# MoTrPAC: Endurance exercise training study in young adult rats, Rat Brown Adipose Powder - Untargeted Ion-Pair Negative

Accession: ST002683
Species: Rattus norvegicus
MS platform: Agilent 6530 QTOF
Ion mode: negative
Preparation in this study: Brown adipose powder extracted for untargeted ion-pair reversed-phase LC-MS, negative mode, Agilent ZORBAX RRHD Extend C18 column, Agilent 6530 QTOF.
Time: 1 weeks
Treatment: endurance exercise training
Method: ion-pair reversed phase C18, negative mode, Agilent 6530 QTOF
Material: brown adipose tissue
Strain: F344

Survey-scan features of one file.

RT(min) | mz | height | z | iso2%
6.82 | 506.998 | 8.1e3 | - | -
6.82 | 332.971 | 5.8e3 | - | -
6.82 | 435.021 | 5.8e3 | - | -
6.82 | 352.956 | 5.1e3 | - | -
6.82 | 611.043 | 4.8e3 | - | -
6.82 | 401.022 | 4.4e3 | - | -
6.82 | 513.014 | 3.9e3 | - | -
6.82 | 410.982 | 3.0e3 | - | -
6.82 | 437.015 | 3.0e3 | - | -
6.82 | 482.100 | 2.3e3 | - | -
6.84 | 263.007 | 8.2e3 | - | -
6.84 | 445.048 | 7.5e3 | - | -
6.84 | 319.017 | 4.3e3 | - | -
6.84 | 633.024 | 3.4e3 | - | -
6.84 | 455.025 | 2.6e3 | - | -
6.84 | 483.021 | 2.3e3 | - | -
6.87 | 866.946 | 4.5e3 | - | -
6.89 | 1137.042 | 4.5e3 | - | -
6.89 | 567.018 | 4.1e3 | - | -
6.89 | 948.943 | 3.4e3 | - | -
6.89 | 942.926 | 2.6e3 | - | -
6.89 | 522.973 | 2.2e3 | - | -
6.90 | 986.031 | 9.1e3 | 1 | -
6.90 | 1062.016 | 8.0e3 | 1 | -
6.90 | 388.942 | 4.2e3 | - | -
6.90 | 665.968 | 3.6e3 | - | -
6.90 | 630.016 | 2.4e3 | - | -
6.90 | 1039.036 | 2.2e3 | 1 | -
6.95 | 440.053 | 7.7e3 | - | -
6.95 | 383.979 | 4.5e3 | - | -
6.95 | 338.066 | 3.9e3 | - | -
6.95 | 538.021 | 3.7e3 | - | -
6.95 | 399.976 | 2.6e3 | - | -
6.95 | 489.023 | 2.5e3 | - | -
6.95 | 467.978 | 2.3e3 | - | -
6.95 | 343.025 | 2.2e3 | - | -
6.95 | 301.051 | 2.0e3 | - | -
6.97 | 462.033 | 7.2e3 | - | -
6.97 | 382.051 | 3.3e3 | - | -
6.97 | 456.016 | 3.2e3 | - | -
